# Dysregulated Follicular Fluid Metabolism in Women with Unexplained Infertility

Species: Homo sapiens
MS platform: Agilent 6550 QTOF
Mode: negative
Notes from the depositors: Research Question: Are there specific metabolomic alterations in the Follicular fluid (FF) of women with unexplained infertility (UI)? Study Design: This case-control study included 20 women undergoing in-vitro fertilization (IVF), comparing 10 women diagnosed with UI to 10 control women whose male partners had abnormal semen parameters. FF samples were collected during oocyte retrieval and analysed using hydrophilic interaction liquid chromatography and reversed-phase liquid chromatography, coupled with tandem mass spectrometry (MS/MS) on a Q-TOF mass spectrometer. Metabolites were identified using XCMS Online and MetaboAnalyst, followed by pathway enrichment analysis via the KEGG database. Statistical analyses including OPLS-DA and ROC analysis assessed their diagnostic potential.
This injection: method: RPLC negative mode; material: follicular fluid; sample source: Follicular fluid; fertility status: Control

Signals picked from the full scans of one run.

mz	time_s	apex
298.241	622	3.1e3
272.226	622	2.7e3
230.984	622	2.5e3
472.993	622	2.3e3
410.992	622	2.0e3
669.407	625	3.0e3
409.271	625	2.7e3
381.331	625	2.6e3
516.993	625	2.0e3
306.992	625	2.0e3
637.436	628	5.0e3
349.236	628	4.3e3
628.422	628	3.5e3
649.358	628	3.2e3
839.593	628	3.1e3
661.464	628	3.1e3
627.506	628	2.7e3
673.424	628	2.5e3
431.381	628	2.5e3
566.997	628	2.1e3
645.006	628	2.1e3
681.462	631	5.2e3
624.428	631	4.6e3
691.488	631	4.5e3
841.609	631	4.3e3
683.462	631	3.3e3
626.498	631	3.3e3
815.591	631	3.2e3
653.523	631	2.7e3
236.990	631	2.2e3
612.324	631	2.1e3
408.992	631	1.8e3
896.573	634	7.3e3
588.438	634	6.4e3
650.444	634	4.7e3
675.438	634	4.6e3
817.607	634	3.9e3
843.622	634	3.6e3
651.508	634	3.4e3
702.487	634	2.9e3
641.374	634	2.5e3
450.994	634	1.9e3
394.994	634	1.8e3
707.481	637	7.3e3
641.465	637	5.3e3
487.369	637	4.3e3
409.397	637	2.7e3
431.311	637	2.5e3
456.992	637	1.8e3
643.473	641	3.9e3
669.471	641	3.6e3
223.022	641	3.6e3
652.452	641	3.2e3
356.995	641	2.7e3
365.335	641	2.0e3
488.992	641	1.6e3
509.448	644	7.1e3
671.488	644	6.5e3
451.319	644	5.4e3
636.425	644	5.3e3
463.327	644	3.7e3
437.301	644	3.6e3
718.509	644	2.7e3
342.985	644	2.5e3
316.986	644	2.5e3
144.866	644	2.5e3
146.863	644	2.4e3
666.047	644	2.2e3
580.998	644	2.2e3
322.992	644	2.1e3
563.002	644	2.1e3
564.999	644	1.8e3
532.997	644	1.7e3
174.952	648	2.6e3
695.482	648	2.2e3
246.993	648	2.0e3
535.943	648	1.9e3
579.299	648	1.8e3
382.994	648	1.7e3
486.997	648	1.6e3
675.504	651	3.9e3
754.509	655	3.9e3
798.517	655	3.4e3
761.524	655	3.1e3
809.529	655	2.3e3
477.308	655	1.5e3
757.544	659	3.9e3
780.520	659	3.1e3
815.529	659	2.8e3
603.500	659	2.4e3
785.528	659	2.1e3
773.565	663	6.9e3
479.346	663	6.8e3
495.308	663	6.4e3
824.534	663	6.4e3
437.354	663	6.3e3
755.526	663	6.2e3
912.581	663	5.3e3
511.306	663	5.3e3
661.430	663	4.4e3
